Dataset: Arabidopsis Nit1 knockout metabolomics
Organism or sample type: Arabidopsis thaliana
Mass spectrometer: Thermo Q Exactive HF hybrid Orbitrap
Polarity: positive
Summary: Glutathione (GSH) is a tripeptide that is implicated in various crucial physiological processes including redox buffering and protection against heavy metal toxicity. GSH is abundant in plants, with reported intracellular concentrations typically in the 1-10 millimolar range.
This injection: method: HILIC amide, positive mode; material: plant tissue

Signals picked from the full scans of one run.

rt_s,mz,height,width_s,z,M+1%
463,157.0498,1.5e6,3,-,-
463,352.2236,1.4e6,3,-,-
463,178.1077,1.2e6,8,-,-
463,175.1080,4.6e6,3,1,9
463,228.1711,3.1e6,3,1,11
463,219.1342,2.2e6,3,-,-
463,518.1908,1.3e6,3,-,-
463,345.0158,1.3e6,6,-,-
464,146.0811,6.6e6,3,1,7
464,333.1161,4.4e6,5,1,16
464,349.0902,3.6e6,5,1,14
464,213.1238,2.7e6,7,1,12
464,100.0759,7.0e6,3,-,-
464,286.0328,6.3e6,2,1,11
464,148.0594,6.2e6,33,-,-
464,328.1607,4.6e6,5,1,12
464,270.0588,3.7e6,2,-,-
464,144.0658,2.6e6,2,-,-
464,191.1216,1.8e6,17,1,11
464,381.1512,1.2e6,2,-,-
464,176.1284,1.2e6,8,-,-
464,248.0769,1.1e6,2,-,-
465,512.2070,3.8e6,3,1,31
465,74.0966,3.1e6,2,-,-
465,242.1027,2.3e6,3,-,-
465,141.0661,2.3e6,3,-,-
465,115.0868,1.6e6,3,-,-
465,505.2277,3.8e6,3,1,21
465,205.0823,3.0e6,2,-,-
465,521.2017,2.2e6,3,1,27
465,483.2458,2.0e6,3,1,22
465,262.0385,1.3e6,2,-,-
465,188.0920,1.2e6,3,-,-
466,98.0603,8.3e6,3,1,6
466,194.1027,3.9e6,5,1,10
466,243.0382,2.3e6,3,-,-
466,444.2236,2.3e6,3,1,24
466,227.0642,1.9e6,3,-,-
466,122.0813,1.5e6,2,-,-
466,147.0669,8.4e6,39,-,-
466,100.0759,6.2e6,2,-,-
466,190.1440,4.5e6,7,1,12
466,363.1669,3.5e6,2,1,20
466,337.1400,2.2e6,3,1,20
466,266.0520,1.5e6,3,-,-
466,558.2190,1.5e6,2,-,-
466,381.0622,1.1e6,3,-,-
467,240.1711,8.8e6,3,1,13
467,224.0769,8.2e6,3,1,8
467,352.1479,6.2e6,2,1,11
467,310.0783,2.8e6,3,1,12
467,365.0871,1.9e6,3,-,-
467,103.0392,1.7e6,3,-,-
467,240.0273,1.6e6,3,-,-
467,202.0713,2.3e6,3,1,9
467,554.1283,1.5e6,2,-,-
467,253.1221,1.1e6,3,-,-
467,74.0966,3.2e6,8,-,-
467,162.1127,2.9e6,3,-,-
467,114.0552,2.3e6,3,-,-
467,118.0653,1.7e6,12,-,-
467,219.0979,1.5e6,3,-,-
468,231.1707,5.1e6,2,1,10
468,81.0449,2.3e6,3,-,-
468,132.0657,8.4e6,4,1,5
468,158.0273,5.1e6,4,1,5
468,176.0556,3.6e6,3,1,8
468,150.0763,3.1e6,4,1,5
468,214.0117,2.6e6,2,-,-
468,460.1930,1.8e6,3,1,23
468,198.0376,1.4e6,2,-,-
468,296.0770,1.2e6,2,-,-
469,143.0818,1.9e6,3,-,-
469,445.1571,6.0e6,3,1,19
469,187.1080,3.8e6,2,-,-
469,294.1010,3.8e6,3,1,15
469,207.0801,2.6e6,3,-,-
469,252.0904,1.9e6,3,-,-
469,280.0667,1.4e6,3,-,-
469,689.2411,1.2e6,2,1,28
470,321.1161,7.3e6,5,1,13
470,261.1085,3.0e6,5,-,-
470,129.0660,2.7e6,3,-,-
470,149.0922,1.9e6,3,-,-
470,449.1064,1.5e6,3,1,16
470,327.0052,1.5e6,3,1,7
470,137.0810,3.3e6,5,1,6
470,243.1819,2.7e6,3,1,13
470,428.1768,2.3e6,3,1,22
470,101.0599,2.2e6,6,-,-
470,323.1639,2.1e6,3,-,-
470,67.5229,2.0e6,3,-,-
470,299.1341,1.9e6,4,1,13
470,344.1923,1.4e6,4,1,15
470,67.5240,1.2e6,3,-,-
471,235.1115,4.0e6,3,-,-
471,98.0602,3.7e6,4,-,-
471,352.2237,2.8e6,4,-,-
471,418.1350,2.0e6,6,1,22
471,740.2982,1.9e6,3,1,37
471,330.1399,1.4e6,5,-,-
472,516.2308,5.0e6,3,1,26
472,64.0191,3.0e6,3,-,-
472,64.0201,2.0e6,3,-,-
472,360.1327,1.6e6,4,1,7
472,279.1015,1.6e6,2,-,-
472,133.0499,1.2e6,3,-,-
472,100.0759,6.9e6,8,-,-
472,337.0900,6.9e6,5,1,13
472,169.0974,5.2e6,6,1,9
472,86.0602,4.2e6,3,1,3
472,247.0929,2.2e6,3,-,-
472,232.1195,1.6e6,7,-,-
472,554.1868,1.5e6,4,1,27
473,245.1500,6.8e6,3,1,12
473,193.0710,5.2e6,5,1,7
473,464.2875,5.1e6,3,1,25
473,292.2024,4.1e6,5,1,17
473,120.0657,3.0e6,3,-,-
473,259.1405,2.9e6,9,-,-
473,228.1081,2.3e6,6,-,-
473,129.0548,2.1e6,6,-,-
473,285.0488,2.1e6,2,-,-
473,259.0218,1.9e6,4,-,-
473,175.1080,1.7e6,4,-,-
473,269.0749,1.4e6,2,-,-
473,138.0552,1.3e6,3,-,-
473,146.0810,1.2e6,8,-,-
473,421.2120,1.2e6,3,-,-
473,302.1716,2.5e6,3,1,11
473,276.1744,2.1e6,3,-,-
473,300.1084,1.9e6,3,1,16
473,203.0553,1.1e6,4,-,-
474,355.1142,3.1e6,3,1,18
474,249.0375,9.9e6,4,1,7
474,289.0493,7.8e6,4,1,11
474,345.0159,5.8e6,3,1,10
474,148.0970,5.1e6,5,1,7
474,432.1888,4.5e6,5,-,-
474,241.0744,4.0e6,5,1,7
474,150.0763,3.8e6,3,-,-
474,219.1343,3.5e6,4,1,11
474,329.0418,2.9e6,3,1,10
474,200.1033,2.2e6,2,-,-
474,348.1407,1.9e6,3,-,-
474,61.0400,1.8e6,4,-,-
474,362.0865,1.7e6,3,1,16
474,243.0481,1.3e6,4,-,-
474,260.1610,1.2e6,3,-,-
475,171.0766,9.4e6,14,1,8
475,204.0870,7.9e6,2,1,9
475,180.0691,6.9e6,4,-,-
475,247.1292,4.2e6,2,1,10
475,425.1774,1.9e6,2,-,-
475,460.1945,1.4e6,2,-,-
475,199.1080,1.2e6,12,-,-
475,529.2223,3.9e6,3,1,24
475,234.1163,1.4e6,4,-,-
475,199.1889,1.1e6,49,-,-
475,166.0535,2.9e6,3,-,-
475,261.1450,2.2e6,3,-,-
475,149.0270,1.4e6,3,-,-
476,100.0760,6.4e6,3,-,-
476,248.1132,5.8e6,2,1,11
476,124.0395,5.3e6,3,-,-
476,230.1027,1.9e6,2,-,-
476,141.0006,1.7e6,8,-,-
476,115.0868,3.6e6,2,1,8
476,147.0224,1.6e6,5,-,-
476,162.0898,1.6e6,4,-,-
477,232.1006,1.1e6,4,-,-
477,110.0272,1.7e6,3,-,-
478,258.1453,6.1e6,4,1,15
478,605.2061,4.8e6,2,1,29
478,233.1135,4.5e6,4,-,-
478,471.1173,4.3e6,2,1,16
478,136.0929,3.9e6,3,-,-
478,269.1844,3.9e6,2,-,-
478,375.1152,3.7e6,2,1,11
478,98.0602,2.9e6,28,-,-
478,212.1033,2.6e6,3,-,-
478,323.1243,2.2e6,3,1,22
478,631.2027,1.5e6,2,-,-
478,173.0925,1.3e6,4,-,-
478,627.2882,1.2e6,2,-,-
478,388.1819,2.0e6,5,1,16
478,254.0697,1.7e6,2,-,-
479,206.0849,6.7e6,2,1,6
479,353.1349,3.1e6,2,1,17
479,553.1437,2.5e6,2,1,28
479,224.0955,2.4e6,3,-,-
479,145.0692,1.7e6,5,-,-
479,239.1029,1.3e6,4,-,-
479,133.0691,7.8e6,3,1,12
479,235.1114,7.5e6,4,-,-
479,136.0993,7.2e6,2,-,-
479,265.0680,6.6e6,3,-,-
479,300.1294,6.5e6,3,1,14
479,86.0602,5.9e6,3,1,5
479,176.1032,5.6e6,8,1,9
